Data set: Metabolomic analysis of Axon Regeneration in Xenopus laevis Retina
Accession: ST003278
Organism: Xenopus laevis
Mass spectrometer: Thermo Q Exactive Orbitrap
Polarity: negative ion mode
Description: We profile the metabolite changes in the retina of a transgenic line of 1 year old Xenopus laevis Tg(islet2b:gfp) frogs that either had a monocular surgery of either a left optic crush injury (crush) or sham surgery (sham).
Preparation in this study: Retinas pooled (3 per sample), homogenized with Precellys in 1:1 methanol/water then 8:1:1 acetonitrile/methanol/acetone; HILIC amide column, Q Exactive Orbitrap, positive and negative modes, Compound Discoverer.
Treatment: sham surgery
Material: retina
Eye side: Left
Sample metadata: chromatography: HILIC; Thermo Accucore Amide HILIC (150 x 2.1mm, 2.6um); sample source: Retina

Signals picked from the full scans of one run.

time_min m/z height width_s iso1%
1.49 199.7998 1.6e4 8 -
1.49 143.8642 8.5e3 10 -
1.49 490.0720 8.0e3 12 -
1.49 258.9161 7.1e3 12 -
1.49 220.8343 6.0e3 12 -
1.49 177.0124 5.0e3 10 -
1.51 136.8610 8.5e4 26 -
1.51 114.0163 5.6e4 9 -
1.51 68.9944 3.7e4 5 -
1.51 197.8035 3.5e4 7 -
1.51 224.8032 2.5e4 4 -
1.51 195.8153 2.5e4 10 -
1.51 170.8701 2.0e4 7 -
1.51 199.7994 1.9e4 12 -
1.51 132.8693 6.0e3 14 -
1.51 245.8948 5.6e3 8 -
1.55 255.8222 8.7e4 10 -
1.55 257.8193 8.4e4 10 -
1.55 209.8334 7.4e4 10 -
1.55 180.9725 6.2e4 9 -
1.55 191.8546 5.2e4 10 -
1.55 190.9280 5.1e4 4 4
1.55 138.8592 4.6e4 15 -
1.55 137.0082 4.5e4 10 -
1.55 129.9748 4.3e4 8 -
1.55 128.9586 4.3e4 8 -
1.55 248.9605 3.7e4 9 -
1.55 139.0010 3.6e4 5 -
1.55 148.0065 3.2e4 12 -
1.55 259.8164 3.1e4 10 -
1.55 159.8686 2.9e4 8 -
1.55 119.9459 2.5e4 10 -
1.55 180.8991 2.3e4 9 -
1.55 188.8609 2.1e4 9 -
1.55 159.8779 2.1e4 9 -
1.55 191.0000 1.9e4 13 -
1.55 189.9310 1.8e4 9 -
1.55 199.7998 1.8e4 15 -
1.55 141.8672 1.8e4 9 -
1.55 172.8672 1.7e4 10 -
1.55 161.8491 1.7e4 8 -
1.55 316.9481 1.7e4 10 -
1.55 231.9315 1.6e4 12 -
1.55 163.8462 1.5e4 9 -
1.55 197.8893 1.4e4 9 -
1.55 179.8413 1.4e4 6 -
1.55 146.9378 1.4e4 9 -
1.55 207.9182 1.4e4 9 -
1.55 199.8093 1.4e4 14 -
1.55 235.9260 1.4e4 9 -
1.55 111.0189 1.3e4 9 -
1.55 196.9465 1.2e4 6 -
1.55 161.8750 1.2e4 9 -
1.55 389.1207 1.2e4 7 20
1.55 197.9628 1.1e4 10 -
1.55 264.9347 1.1e4 9 -
1.55 243.8994 1.1e4 10 -
1.55 182.8961 8.8e3 8 -
1.55 138.0046 8.7e3 12 -
1.55 121.9430 8.4e3 16 -
1.55 186.8971 7.9e3 16 -
1.55 173.0844 7.8e3 24 -
1.55 159.8593 7.4e3 4 -
1.55 311.1690 7.2e3 10 -
1.55 206.9214 6.9e3 10 -
1.55 126.8800 6.7e3 9 -
1.55 368.1217 6.5e3 5 -
1.55 144.9226 6.4e3 7 -
1.55 238.9316 6.0e3 10 -
1.55 152.9246 6.0e3 10 -
1.55 265.8511 5.9e3 5 -
1.55 224.9086 5.9e3 13 -
1.55 248.8871 5.8e3 5 -
1.55 245.9474 5.8e3 12 -
1.55 135.0037 5.2e3 10 -
1.55 261.8134 5.1e3 16 -
1.55 395.1407 5.0e3 7 -
1.55 211.9156 4.8e3 9 -
1.55 236.0807 4.8e3 5 -
1.56 107.9927 5.6e4 5 -
1.56 203.8440 1.6e4 10 -
1.56 93.0067 1.6e4 5 -
1.56 135.9700 1.4e4 15 -
1.56 102.9557 1.1e4 5 -
1.56 157.8623 9.3e3 9 -
1.56 116.9275 8.5e3 10 -
1.56 215.8682 6.9e3 19 -
1.56 325.1847 6.7e3 10 -
1.56 378.1506 4.9e3 8 -
1.56 104.9527 4.7e3 7 -
1.62 179.8412 7.9e3 4 -
1.65 137.0082 5.1e4 4 -
1.65 180.9724 4.7e4 4 -
1.65 190.9279 4.5e4 3 -
1.65 186.0014 4.3e4 3 -
1.65 191.8546 3.3e4 6 -
1.65 158.8459 3.0e4 7 -
1.65 159.8686 2.5e4 5 -
1.65 199.8004 1.7e4 13 -
1.65 362.1016 1.6e4 5 -
1.65 372.1303 1.6e4 5 -
1.65 138.0046 9.8e3 5 -
1.65 105.9593 8.0e3 5 -
1.65 136.9088 7.4e3 5 -
1.65 170.9435 5.5e3 7 -
1.65 132.8640 5.2e3 15 -
1.65 248.8871 5.0e3 5 -
1.65 172.0833 4.8e3 8 -
1.70 107.9927 4.5e4 5 -
1.70 139.0010 4.2e4 12 -
1.70 68.9944 3.0e4 5 -
1.70 197.8142 1.3e4 6 -
1.70 195.8173 1.1e4 14 -
1.70 197.7790 6.4e3 7 -
1.70 195.7817 6.1e3 6 -
1.70 118.0135 5.2e3 10 -
1.72 221.8003 7.2e4 22 -
1.74 164.8353 5.3e4 3 -
1.76 138.0046 1.2e4 10 -
1.81 164.0040 2.6e4 27 -
1.83 113.9879 2.0e4 5 -
1.84 137.0081 1.3e4 7 -
1.84 102.9556 8.6e3 5 -
1.86 107.9927 5.2e4 6 -
1.86 118.0135 4.9e3 8 -
1.88 190.9279 8.7e4 4 -
1.88 138.8592 8.2e4 5 -
1.88 186.0014 7.7e4 3 -
1.88 92.0058 7.3e4 5 -
1.88 180.9724 6.6e4 4 -
1.88 157.8704 6.6e4 8 -
1.88 203.7986 6.1e4 13 -
1.88 82.9707 6.0e4 5 -
1.88 225.7955 5.7e4 16 -
1.88 197.8029 5.4e4 19 -
1.88 158.8459 5.3e4 4 -
1.88 259.8164 5.1e4 4 -
1.88 220.8140 5.1e4 5 -
1.88 148.0065 5.1e4 5 -
1.88 218.8169 4.6e4 5 -
1.88 180.8990 4.4e4 4 -
1.88 170.8702 4.0e4 4 -
1.88 159.8686 3.9e4 6 -
1.88 248.9606 3.5e4 4 -
1.88 186.1031 3.2e4 9 -
1.88 185.8651 3.1e4 4 -
1.88 172.8672 3.0e4 4 -
1.88 142.8957 2.9e4 5 -
1.88 224.8033 2.8e4 9 -
1.88 135.9700 2.8e4 5 -
1.88 114.0163 2.7e4 4 -
1.88 146.9651 2.6e4 4 -
1.88 163.8386 2.6e4 4 -
1.88 305.9635 2.5e4 5 -
1.88 166.8324 2.4e4 5 -
1.88 102.9557 2.4e4 3 -
1.88 82.9529 2.3e4 3 -
1.88 178.8798 2.3e4 26 -
1.88 307.9609 2.3e4 5 -
1.88 231.9315 2.3e4 4 -
1.88 235.9261 2.2e4 4 -
1.88 119.9459 2.2e4 4 -
1.88 177.8442 2.1e4 4 -
1.88 203.8440 2.0e4 4 -
1.88 146.9377 1.9e4 9 -
1.88 316.9481 1.8e4 4 -
1.88 362.1017 1.8e4 4 -
1.88 163.8462 1.7e4 4 -
1.88 222.8112 1.7e4 5 -
1.88 372.1303 1.6e4 4 -
1.88 188.8608 1.6e4 4 -
1.88 144.9909 1.5e4 24 -
1.88 161.8491 1.5e4 4 -
1.88 227.7936 1.5e4 10 -
1.88 196.9465 1.5e4 5 -
1.88 167.8360 1.4e4 18 -
1.88 159.8779 1.4e4 5 -
1.88 179.9022 1.4e4 8 -
1.88 179.8414 1.4e4 5 -
1.88 159.8444 1.4e4 4 -
1.88 173.0843 1.4e4 4 -
1.88 182.8099 1.3e4 4 -
1.88 116.9274 1.2e4 5 -
1.88 141.8671 1.2e4 5 -
1.88 182.8961 1.2e4 4 -
1.88 132.8695 1.2e4 8 -
1.88 325.1846 1.1e4 4 -
1.88 126.8800 1.1e4 5 -
1.88 197.8892 1.1e4 5 -
1.88 180.8780 1.1e4 29 -
1.88 211.8305 1.1e4 6 -
1.88 256.8221 1.1e4 5 -
1.88 277.1309 1.1e4 13 -
1.88 125.8990 1.1e4 4 -
1.88 169.8732 1.0e4 4 -
1.88 248.8871 1.0e4 4 -
1.88 143.8642 9.8e3 5 -
1.88 264.9347 9.6e3 9 -
1.88 249.0994 9.5e3 5 -
1.88 258.9161 9.2e3 4 -
1.88 265.8511 9.1e3 6 -
1.88 197.9628 9.0e3 5 -
1.88 170.9435 9.0e3 7 -
1.88 253.8269 9.0e3 4 -
1.88 172.0832 8.8e3 8 -
1.88 245.9474 8.8e3 6 -
1.88 152.9246 8.7e3 5 -
1.88 215.8682 8.7e3 4 -
1.88 331.6555 8.6e3 6 -
1.88 207.9181 8.4e3 5 -
1.88 263.1153 8.1e3 12 -
1.88 192.9285 8.1e3 9 -
1.88 186.8637 8.0e3 4 -
1.88 171.8703 8.0e3 8 -
1.88 121.9430 8.0e3 6 -
1.88 258.8191 7.7e3 6 -
1.88 181.8367 7.7e3 8 -
1.88 332.9222 7.7e3 6 -
1.88 179.8397 7.5e3 7 -
1.88 311.1690 7.5e3 9 -
1.88 161.8749 7.4e3 5 -
1.88 267.9530 7.2e3 5 -
1.88 159.8592 7.1e3 4 -
1.88 439.6845 7.1e3 8 -
1.88 144.9225 7.1e3 7 -
1.88 368.1218 7.0e3 8 -
1.88 132.8692 6.9e3 7 -
1.88 197.8357 6.9e3 6 -
1.88 267.8482 6.8e3 8 -
1.88 108.9345 6.6e3 5 -
1.88 111.0189 6.6e3 6 -
1.88 217.8653 6.6e3 7 -
1.88 441.6816 6.4e3 10 -
1.88 261.8135 6.3e3 8 -
1.88 118.9297 6.2e3 9 -
1.88 309.9585 5.9e3 9 -
1.88 117.0182 5.7e3 5 -
1.88 181.8993 5.5e3 9 -
1.88 125.8719 5.4e3 5 -
1.88 299.8664 5.4e3 7 -
1.88 126.9040 5.2e3 10 -
1.88 219.8551 5.2e3 9 -
1.88 364.0987 5.2e3 5 -
1.88 110.9746 5.1e3 9 -
1.88 216.8216 5.1e3 4 -
1.88 265.1481 4.8e3 6 -
1.90 139.0010 7.0e4 10 -
1.90 68.9944 4.9e4 5 -
1.90 164.0041 3.4e4 4 -
1.90 138.0046 1.6e4 12 -
1.90 194.9882 1.6e4 31 -
1.90 244.8068 1.5e4 8 -
1.90 178.9766 1.4e4 6 -
1.90 105.9593 1.4e4 8 -
1.90 246.8051 1.3e4 14 -
1.90 177.8648 1.1e4 22 -
1.90 288.0880 5.2e3 9 -
1.91 199.8095 1.6e4 17 -
1.91 169.8328 8.2e3 41 -
1.97 196.8109 6.5e4 13 -
1.97 206.7890 5.8e4 14 -
1.97 204.7911 5.1e4 5 -
1.97 138.8592 3.7e4 13 -
1.97 190.9280 3.4e4 4 -
1.97 164.0041 3.0e4 18 -
1.97 208.7862 2.8e4 15 -
1.97 126.9213 2.3e4 6 -
1.97 233.8084 1.7e4 5 -
1.97 231.8104 1.7e4 9 -
1.97 105.9593 1.3e4 6 -
1.97 80.9155 1.2e4 4 -
1.97 235.8055 5.2e3 6 -
1.98 187.8605 6.8e4 15 -
1.98 203.8194 7.7e3 8 -
2.02 268.7533 4.8e3 12 -
2.03 289.7031 3.7e4 13 -
2.03 237.7650 3.3e4 8 -
2.03 201.8212 3.3e4 8 -
2.03 189.8575 2.7e4 7 -
2.03 197.8029 2.0e4 13 -
2.03 159.8686 1.8e4 4 -
2.03 197.8035 1.6e4 8 -
2.03 329.6575 9.2e3 12 -
2.03 291.7003 6.3e3 12 -
2.03 248.7410 4.9e3 6 -
2.05 220.7666 7.5e4 22 -
2.05 139.0010 5.6e4 8 -
2.05 283.7100 4.9e4 13 -
2.05 199.8231 2.3e4 10 -
2.05 80.9156 2.2e4 5 -
2.05 82.9529 2.1e4 5 -
2.05 138.0046 1.5e4 10 -
2.05 331.6555 1.0e4 12 -
2.05 188.8436 8.4e3 21 -
2.05 173.0844 8.3e3 6 -
2.05 250.7389 6.8e3 13 -
2.05 165.9022 5.2e3 27 -
2.05 270.7513 4.8e3 10 -
2.07 135.9700 1.3e4 8 -
2.07 197.8113 1.3e4 10 -
2.07 84.9499 7.3e3 4 -
2.07 309.6999 5.6e3 24 -
2.07 333.6531 5.5e3 12 -
2.09 78.9176 2.0e4 7 -
2.09 102.9556 6.8e3 6 -
2.10 313.6959 1.3e4 20 -
2.10 186.8456 5.1e3 18 -
2.12 226.7607 2.5e4 14 -
2.12 105.9593 1.1e4 9 -
2.12 187.8938 5.8e3 41 -
2.14 311.6979 1.3e4 21 -
2.16 315.6939 5.2e3 22 -
2.21 182.8099 7.0e4 5 -
2.21 126.9213 4.7e4 4 -
2.21 204.7915 4.6e4 6 -
2.21 190.9279 4.5e4 6 -
2.21 128.9586 3.0e4 4 -
2.21 78.9176 2.6e4 5 -
2.21 135.9700 2.2e4 7 -
2.21 251.7868 9.3e3 7 -
2.21 249.7892 7.6e3 9 -
2.21 195.8033 6.4e3 15 -
2.21 836.5251 5.6e3 9 -
2.21 288.0877 5.0e3 4 -
2.23 267.7484 6.9e4 27 -
2.23 139.0010 6.2e4 5 -
2.23 265.7503 4.1e4 25 -
2.23 180.9724 3.5e4 5 -
2.23 138.0046 1.5e4 12 -
2.23 271.7438 1.3e4 25 -
2.23 144.8927 1.1e4 29 -
2.24 107.9927 4.7e4 6 -
2.26 198.8080 8.6e4 15 11
2.26 82.9707 5.4e4 8 -
2.26 80.9156 3.0e4 8 -
2.26 78.9176 2.7e4 3 -
2.26 189.9310 1.5e4 9 -
2.26 102.9557 1.3e4 5 -
2.26 98.9056 1.0e4 13 -
2.26 210.7832 5.0e3 24 -
2.28 138.8592 6.5e4 10 -
2.28 252.0143 5.5e4 12 -
2.28 269.7463 5.0e4 24 -
2.28 254.0123 4.6e4 12 12
2.28 201.8212 4.6e4 8 -
2.28 142.8957 3.9e4 24 -
2.28 164.0041 3.4e4 21 -
2.28 199.8231 3.4e4 13 -
2.28 258.0467 3.3e4 6 -
2.28 159.8687 3.1e4 8 -
2.28 105.9593 2.0e4 10 -
2.28 203.8194 1.8e4 9 -
2.28 112.9824 1.8e4 14 -
2.28 114.0164 1.5e4 10 -
2.28 351.9109 1.3e4 10 -
2.28 199.7996 1.2e4 22 -
2.28 349.9131 8.4e3 12 -
2.28 253.8270 7.9e3 13 -
2.28 226.8013 7.8e3 13 -
2.28 288.0883 7.2e3 8 -
2.28 169.8488 6.6e3 14 -
2.28 256.8221 6.3e3 7 -
2.28 301.1003 5.3e3 12 -
2.28 146.8910 5.2e3 13 -
2.28 290.7547 5.0e3 17 -
2.28 167.8508 4.8e3 28 -
2.33 180.9725 8.7e4 3 -
2.33 190.9280 8.1e4 4 -
2.33 186.0015 7.4e4 12 -
2.33 148.0065 7.0e4 10 -
2.33 128.9586 6.8e4 3 -
2.33 182.8100 6.5e4 7 -
2.33 209.8334 6.0e4 4 -
2.33 204.7911 5.0e4 8 -
2.33 124.9234 4.8e4 12 -
2.33 248.9606 4.5e4 4 -
2.33 123.9010 4.4e4 14 -
2.33 158.8459 3.8e4 4 -
2.33 259.8165 3.6e4 4 -
2.33 135.9700 3.5e4 9 -
2.33 129.9748 3.4e4 3 -
2.33 231.9316 3.3e4 4 -
2.33 180.8991 3.2e4 3 -
2.33 197.8123 3.1e4 12 -
2.33 197.8027 2.7e4 9 -
2.33 170.8702 2.7e4 4 -
2.33 305.9635 2.4e4 12 -
2.33 197.8031 2.3e4 8 -
2.33 195.8058 2.3e4 12 -
2.33 195.8159 2.2e4 8 -
2.33 316.9481 2.0e4 4 -
2.33 235.9261 1.8e4 10 -
2.33 146.9378 1.8e4 6 -
2.33 166.8324 1.7e4 3 -
2.33 172.8672 1.7e4 4 -
2.33 196.9466 1.5e4 9 -
2.33 325.1847 1.5e4 4 -
2.33 177.8442 1.5e4 4 -
2.33 163.8462 1.5e4 6 -
2.33 191.8546 1.4e4 9 -
